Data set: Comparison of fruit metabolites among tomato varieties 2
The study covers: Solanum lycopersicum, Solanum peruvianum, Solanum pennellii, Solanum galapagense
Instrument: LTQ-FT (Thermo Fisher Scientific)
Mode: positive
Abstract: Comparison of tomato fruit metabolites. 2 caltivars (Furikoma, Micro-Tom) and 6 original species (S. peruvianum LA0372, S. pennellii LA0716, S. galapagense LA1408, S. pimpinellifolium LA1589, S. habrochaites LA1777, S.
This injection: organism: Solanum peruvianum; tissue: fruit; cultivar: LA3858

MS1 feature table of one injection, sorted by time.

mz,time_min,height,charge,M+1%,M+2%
391.280,50.04,1.2e4,-,-,-
1101.661,50.07,7.9e3,-,-,-
392.288,50.10,2.2e4,-,-,-
539.613,50.10,1.2e4,-,-,-
726.362,50.10,1.2e4,-,-,-
1254.541,50.10,1.0e4,-,-,-
359.742,50.10,9.7e3,-,-,-
309.998,50.13,2.3e4,-,-,-
540.939,50.13,1.1e4,-,-,-
784.593,50.13,8.1e3,-,-,-
999.565,50.16,3.0e4,-,-,-
269.810,50.19,1.1e4,-,-,-
380.037,50.19,1.1e4,-,-,-
782.552,50.21,2.0e4,-,-,-
1142.667,50.21,7.8e3,-,-,-
307.997,50.21,4.5e3,-,-,-
1367.858,50.25,1.6e4,-,-,-
540.604,50.25,1.3e4,-,-,-
482.406,50.25,1.0e4,-,-,-
1118.677,50.25,5.9e3,-,-,-
266.233,50.30,2.1e4,-,-,-
1000.568,50.30,2.0e4,-,-,-
376.049,50.30,7.3e3,-,-,-
758.613,50.30,5.5e3,-,-,-
609.291,50.37,3.5e4,-,-,-
611.277,50.37,9.9e3,-,-,-
236.178,50.37,6.8e3,-,-,-
1103.707,50.40,1.0e4,-,-,-
610.302,50.40,7.4e3,-,-,-
1071.861,50.43,1.6e4,-,-,-
759.592,50.43,1.2e4,-,-,-
1140.619,50.43,1.1e4,-,-,-
469.347,50.46,7.4e3,-,-,-
215.850,50.49,8.8e3,-,-,-
438.380,50.52,1.2e4,-,-,-
539.625,50.52,1.1e4,-,-,-
783.556,50.52,1.0e4,-,-,-
810.886,50.58,7.4e3,-,-,-
308.001,50.61,2.5e4,-,-,-
887.573,50.61,1.0e4,-,-,-
429.373,50.61,8.2e3,-,-,-
351.290,50.64,5.7e4,1,21,-
540.604,50.64,1.0e4,-,-,-
610.262,50.64,7.3e3,-,-,-
782.588,50.64,6.6e3,-,-,-
394.354,50.67,7.0e3,-,-,-
235.239,50.67,5.1e3,-,-,-
382.030,50.70,1.6e4,-,-,-
811.402,50.70,1.0e4,-,-,-
1101.662,50.70,8.8e3,-,-,-
309.998,50.73,2.4e4,-,-,-
761.581,50.73,1.6e4,-,-,-
539.612,50.76,1.3e4,-,-,-
697.484,50.76,1.1e4,-,-,-
311.995,50.76,1.0e4,-,-,-
437.364,50.76,7.6e3,-,-,-
1102.664,50.79,7.5e3,-,-,-
782.602,50.79,6.7e3,-,-,-
236.178,50.79,5.7e3,-,-,-
376.050,50.79,4.8e3,-,-,-
744.556,50.82,1.2e4,-,-,-
143.060,50.82,5.5e3,-,-,-
1366.853,50.86,2.1e4,-,-,-
1079.625,50.86,1.3e4,1,69,-
488.374,50.86,1.0e4,-,-,-
540.956,50.86,4.7e3,-,-,-
609.293,50.89,2.5e4,-,-,-
1159.757,50.89,1.2e4,-,-,-
378.046,50.89,7.6e3,-,-,-
783.540,50.89,5.5e3,-,-,-
541.617,50.95,7.9e3,-,-,-
811.401,50.98,8.4e3,-,-,-
351.290,51.04,3.2e4,-,-,-
783.557,51.04,7.1e3,-,-,-
539.620,51.07,1.3e4,-,-,-
249.206,51.07,1.3e4,-,-,-
759.602,51.13,7.6e3,-,-,-
540.939,51.16,1.3e4,-,-,-
553.263,51.16,1.0e4,-,-,-
376.024,51.16,7.1e3,-,-,-
236.186,51.20,4.5e3,-,-,-
1103.709,51.23,1.4e4,-,-,-
609.243,51.23,8.3e3,-,-,-
1189.705,51.23,7.0e3,-,-,-
784.589,51.26,1.5e4,-,-,-
718.524,51.26,6.3e3,-,-,-
818.917,51.29,9.1e3,-,-,-
1124.643,51.29,8.9e3,-,-,-
381.036,51.32,2.8e4,-,-,-
380.042,51.32,7.5e3,-,-,-
609.291,51.45,2.7e4,-,-,-
381.036,51.45,2.2e4,-,-,-
1254.542,51.45,1.1e4,-,-,-
540.604,51.48,1.3e4,-,-,-
810.886,51.48,1.0e4,-,-,-
235.175,51.48,8.5e3,-,-,-
1368.867,51.51,1.2e4,-,-,-
607.254,51.51,5.1e3,-,-,-
718.541,51.55,3.1e4,1,40,-
308.001,51.55,2.5e4,-,-,-
382.030,51.55,1.6e4,-,-,-
607.293,51.55,1.1e4,-,-,-
359.749,51.58,1.0e4,-,-,-
540.956,51.58,5.2e3,-,-,-
697.484,51.61,9.9e3,-,-,-
810.436,51.64,7.8e3,-,-,-
758.509,51.64,7.7e3,-,-,-
249.206,51.68,1.4e4,-,-,-
539.603,51.68,1.1e4,-,-,-
759.603,51.68,5.5e3,-,-,-
421.765,51.68,3.8e3,-,-,-
1495.804,51.71,9.1e3,-,-,-
540.623,51.71,4.1e3,-,-,-
381.036,51.74,2.1e4,-,-,-
553.263,51.74,7.5e3,-,-,-
1118.689,51.74,6.2e3,-,-,-
469.346,51.81,6.7e3,-,-,-
308.001,51.84,2.5e4,-,-,-
1123.718,51.84,7.2e3,-,-,-
810.381,51.84,6.3e3,-,-,-
777.555,51.90,1.3e4,-,-,-
540.604,51.93,1.2e4,-,-,-
470.358,51.96,9.8e3,-,-,-
811.402,51.96,8.9e3,-,-,-
615.500,51.99,2.3e4,1,52,-
1126.694,51.99,1.1e4,-,-,-
1103.711,51.99,1.0e4,-,-,-
956.635,52.02,2.7e4,1,70,-
539.623,52.02,1.4e4,-,-,-
1123.606,52.02,1.3e4,-,-,-
308.001,52.05,3.4e4,-,-,-
380.028,52.05,3.2e4,-,-,-
782.552,52.05,1.2e4,-,-,-
611.278,52.05,9.8e3,-,-,-
540.939,52.05,9.3e3,-,-,-
810.941,52.05,6.9e3,-,-,-
1140.619,52.05,6.8e3,-,-,-
381.036,52.08,2.6e4,-,-,-
607.267,52.08,2.6e4,-,-,-
784.591,52.08,1.1e4,-,-,-
1070.823,52.08,8.2e3,-,-,-
961.594,52.08,7.5e3,-,-,-
818.918,52.11,9.2e3,-,-,-
1070.859,52.14,4.6e4,-,-,-
308.001,52.14,3.0e4,-,-,-
236.178,52.14,9.9e3,-,-,-
540.604,52.14,9.7e3,-,-,-
1125.644,52.14,6.6e3,-,-,-
378.040,52.17,5.0e4,-,-,-
1072.865,52.17,1.5e4,-,-,-
1368.856,52.17,1.3e4,-,-,-
756.560,52.20,2.1e4,1,55,-
796.532,52.24,1.4e4,-,-,-
780.555,52.27,3.0e4,-,-,-
758.599,52.27,1.6e4,-,-,-
782.555,52.27,1.3e4,-,-,-
610.274,52.30,4.8e4,-,-,-
1071.864,52.30,3.8e4,-,-,-
308.001,52.30,3.5e4,-,-,-
1495.807,52.30,1.5e4,-,-,-
888.574,52.30,1.3e4,-,-,-
215.849,52.30,1.3e4,-,-,-
309.998,52.33,2.9e4,-,-,-
1101.660,52.33,5.6e3,-,-,-
810.901,52.36,1.7e4,2,86,-
609.310,52.36,1.2e4,-,-,-
609.300,52.39,2.6e4,1,48,-
378.020,52.39,7.3e3,-,-,-
781.560,52.42,2.0e4,-,-,-
887.574,52.42,1.8e4,-,-,-
246.660,52.42,1.4e4,-,-,-
235.185,52.42,9.1e3,-,-,-
1367.850,52.45,2.6e4,-,-,-
539.620,52.45,1.7e4,-,-,-
600.420,52.45,1.3e4,-,-,-
311.995,52.45,1.1e4,-,-,-
540.604,52.45,9.2e3,-,-,-
758.508,52.45,7.7e3,-,-,-
1124.605,52.45,6.6e3,-,-,-
1103.708,52.51,1.1e4,-,-,-
891.562,52.54,1.0e4,-,-,-
179.874,52.54,9.8e3,-,-,-
380.040,52.57,9.9e3,-,-,-
381.037,52.63,2.3e4,-,-,-
778.551,52.65,1.3e4,-,-,-
719.545,52.65,1.1e4,-,-,-
599.412,52.68,7.5e3,-,-,-
376.023,52.68,5.7e3,-,-,-
1253.536,52.77,1.3e4,1,84,-
235.168,52.77,5.3e3,-,-,-
1142.659,52.80,1.0e4,-,-,-
266.233,52.80,1.0e4,-,-,-
810.383,52.83,8.6e3,-,-,-
610.214,52.83,7.5e3,-,-,-
1139.615,52.86,1.1e4,-,-,-
1495.806,52.86,9.2e3,-,-,-
758.587,52.93,1.0e4,-,-,-
539.622,52.96,1.1e4,-,-,-
1140.620,52.96,7.9e3,-,-,-
441.374,53.02,1.3e4,-,-,-
311.995,53.02,1.0e4,-,-,-
756.556,53.02,9.7e3,-,-,-
423.363,53.05,1.4e4,-,-,-
297.290,53.05,1.2e4,-,-,-
376.022,53.08,6.1e3,-,-,-
423.358,53.08,4.7e3,-,-,-
611.275,53.11,8.8e3,-,-,-
609.241,53.14,6.9e3,-,-,-
811.399,53.17,7.1e3,-,-,-
609.293,53.20,3.0e4,-,-,-
377.324,53.20,2.0e4,-,-,-
810.383,53.20,1.1e4,-,-,-
1125.648,53.20,1.0e4,-,-,-
308.001,53.23,2.6e4,-,-,-
984.601,53.23,2.5e4,-,-,-
1123.715,53.23,1.0e4,1,67,-
235.174,53.23,5.2e3,-,-,-
553.263,53.27,1.3e4,3,77,-
376.317,53.30,9.5e3,-,-,-
609.310,53.30,5.9e3,-,-,-
379.046,53.39,5.4e3,-,-,-
308.001,53.45,2.5e4,-,-,-
1123.603,53.45,1.2e4,-,-,-
1118.694,53.45,6.7e3,-,-,-
756.558,53.45,5.2e3,-,-,-
470.358,53.48,1.1e4,-,-,-
892.564,53.48,9.8e3,-,-,-
215.849,53.48,8.1e3,-,-,-
309.998,53.57,2.3e4,-,-,-
716.569,53.57,1.6e4,-,-,-
609.291,53.60,2.7e4,-,-,-
415.199,53.60,8.6e3,-,-,-
891.598,53.63,4.3e3,-,-,-
801.552,53.69,1.0e4,-,-,-
353.306,53.69,9.9e3,-,-,-
796.599,53.73,4.4e4,-,-,-
308.001,53.73,2.6e4,-,-,-
617.516,53.73,1.3e4,-,-,-
539.620,53.76,8.2e3,-,-,-
609.310,53.76,5.5e3,-,-,-
237.188,53.79,9.0e3,-,-,-
797.601,53.85,2.3e4,-,-,-
282.280,53.85,1.5e4,-,-,-
1123.716,53.85,9.1e3,-,-,-
1124.609,53.85,8.4e3,-,-,-
540.604,53.85,7.2e3,-,-,-
611.276,53.85,6.2e3,-,-,-
377.047,53.85,4.4e3,-,-,-
1140.622,53.88,5.0e3,-,-,-
541.282,53.91,1.5e4,-,-,-
758.588,53.94,6.1e3,-,-,-
1101.660,53.94,5.6e3,-,-,-
249.206,53.97,7.1e3,-,-,-
469.355,54.00,3.6e4,-,-,-
425.378,54.03,1.9e4,-,-,-
610.298,54.06,9.1e3,-,-,-
1125.690,54.09,4.3e4,-,-,-
1123.642,54.09,3.1e4,-,-,-
308.001,54.18,2.8e4,-,-,-
811.400,54.18,7.6e3,-,-,-
810.381,54.21,7.0e3,-,-,-
376.050,54.21,5.9e3,-,-,-
1254.541,54.24,1.2e4,-,-,-
1140.620,54.24,8.0e3,-,-,-
611.277,54.24,6.7e3,-,-,-
607.255,54.24,4.2e3,-,-,-
609.291,54.27,3.0e4,-,-,-
553.597,54.27,9.5e3,-,-,-
379.043,54.30,5.6e3,-,-,-
377.033,54.33,4.7e3,-,-,-
1139.616,54.36,1.1e4,-,-,-
609.309,54.36,7.8e3,-,-,-
309.998,54.39,2.3e4,-,-,-
381.036,54.39,2.3e4,-,-,-
1124.645,54.39,1.9e4,-,-,-
892.564,54.39,1.3e4,-,-,-
249.206,54.39,6.6e3,-,-,-
810.884,54.39,6.6e3,-,-,-
266.233,54.49,1.3e4,-,-,-
1132.745,54.58,1.0e4,1,111,-
1322.829,54.61,1.5e4,-,-,-
397.267,54.68,2.4e4,2,48,-
1090.803,54.68,1.0e4,-,-,-
1091.584,54.68,8.9e3,-,-,-
733.528,54.71,1.6e4,-,-,-
1167.193,54.71,1.1e4,1,107,-
801.622,54.71,9.6e3,-,-,-
470.358,54.71,7.6e3,-,-,-
1124.603,54.71,6.9e3,-,-,-
1428.100,54.74,2.8e4,1,75,-
1119.733,54.74,1.9e4,-,-,-
1323.834,54.74,1.4e4,-,-,-
1428.031,54.74,8.1e3,-,-,-
758.588,54.74,5.6e3,-,-,-
714.578,54.77,1.1e4,-,-,-
1323.847,54.77,9.9e3,-,-,-
428.354,54.77,8.9e3,-,-,-
1167.696,54.81,1.4e4,-,-,-
734.031,54.81,1.3e4,-,-,-
715.577,54.81,9.8e3,-,-,-
1123.719,54.84,9.4e3,-,-,-
1322.845,54.87,1.1e4,-,-,-
1126.692,54.87,1.0e4,-,-,-
397.267,54.90,2.2e4,-,-,-
469.347,54.93,6.5e3,-,-,-
415.200,55.06,5.2e4,-,-,-
235.183,55.06,1.7e4,-,-,-
1495.817,55.06,1.1e4,-,-,-
235.185,55.06,8.3e3,-,-,-
1115.070,55.09,2.0e4,-,-,-
610.302,55.09,1.0e4,-,-,-
609.241,55.09,9.1e3,-,-,-
415.450,55.12,2.8e4,-,-,-
1080.556,55.12,1.8e4,-,-,-
359.748,55.12,1.6e4,-,-,-
843.460,55.12,1.2e4,-,-,-
553.263,55.14,5.9e4,-,-,-
1102.703,55.14,4.5e4,-,-,-
570.829,55.14,2.7e4,-,-,-
553.253,55.14,1.5e4,3,77,-
215.848,55.14,1.3e4,-,-,-
359.741,55.14,1.3e4,-,-,-
612.292,55.14,1.1e4,-,-,-
236.182,55.14,1.1e4,-,-,-
810.379,55.17,4.2e4,2,73,-
539.617,55.17,2.2e4,-,-,-
540.957,55.17,7.7e3,-,-,-
1102.665,55.17,7.4e3,-,-,-
810.347,55.17,7.1e3,-,-,-
309.004,55.19,5.6e4,-,-,-
310.002,55.19,3.1e4,-,-,-
269.807,55.19,1.0e4,-,-,-
1115.056,55.22,2.9e4,-,-,-
313.992,55.22,1.8e4,-,-,-
553.932,55.22,1.5e4,-,-,-
1217.558,55.25,2.4e4,1,94,-
570.328,55.27,5.4e4,-,-,-
553.598,55.27,5.0e4,-,-,-
415.199,55.27,4.0e4,-,-,-
829.393,55.27,3.2e4,-,-,-
534.942,55.27,2.5e4,-,-,-
834.417,55.27,2.2e4,-,-,-
607.267,55.27,2.1e4,-,-,-
1080.895,55.27,1.7e4,-,-,-
269.813,55.27,1.6e4,-,-,-
609.310,55.27,1.5e4,-,-,-
811.382,55.27,1.4e4,-,-,-
609.242,55.27,1.2e4,1,59,-
310.997,55.27,9.8e3,-,-,-
311.002,55.38,6.5e4,-,-,-
265.954,55.40,5.8e4,-,-,-
267.951,55.40,5.1e4,-,-,-
378.031,55.40,1.1e4,-,-,-
1123.641,55.43,1.0e4,-,-,-
1118.729,55.43,1.0e4,1,107,-
269.813,55.45,9.6e3,-,-,-
810.344,55.45,8.4e3,-,-,-
215.849,55.45,7.7e3,-,-,-
269.948,55.56,1.6e4,-,-,-
830.396,55.56,1.3e4,-,-,-
309.988,55.56,5.2e3,-,-,-
307.991,55.56,4.8e3,-,-,-
811.889,55.56,4.4e3,-,-,-
1217.574,55.59,2.0e4,-,-,-
810.970,55.59,6.9e3,-,-,-
1103.717,55.61,1.6e4,-,-,-
553.934,55.61,1.4e4,-,-,-
266.957,55.61,7.1e3,-,-,-
265.951,55.61,7.0e3,-,-,-
811.453,55.61,5.5e3,-,-,-
378.036,55.64,6.0e4,-,-,-
610.313,55.67,5.2e3,-,-,-
308.978,55.69,8.2e3,-,-,-
1125.696,55.72,8.5e3,-,-,-
1218.572,55.75,1.7e4,-,-,-
1118.738,55.75,1.1e4,-,-,-
1361.764,55.75,9.9e3,-,-,-
415.450,55.75,9.6e3,-,-,-
359.741,55.75,8.4e3,-,-,-
821.914,55.77,6.6e3,-,-,-
540.604,55.85,6.3e3,-,-,-
540.613,55.88,5.3e4,-,-,-
1115.059,55.88,1.6e4,2,95,-
359.746,55.88,1.2e4,-,-,-
547.938,55.88,1.1e4,-,-,-
1102.663,55.88,1.0e4,-,-,-
309.988,55.88,8.7e3,-,-,-
215.851,55.88,8.4e3,-,-,-
810.434,55.90,5.3e4,-,-,-
811.401,55.90,5.1e4,-,-,-
553.597,55.90,3.9e4,-,-,-
1218.561,55.90,3.1e4,-,-,-
269.948,55.90,2.7e4,-,-,-
313.992,55.90,2.4e4,-,-,-
611.278,55.90,2.0e4,-,-,-
810.448,55.90,1.6e4,2,90,-
539.613,55.90,1.4e4,-,-,-
269.811,55.90,1.3e4,-,-,-
553.252,55.90,1.3e4,-,-,-
811.904,55.90,1.2e4,-,-,-
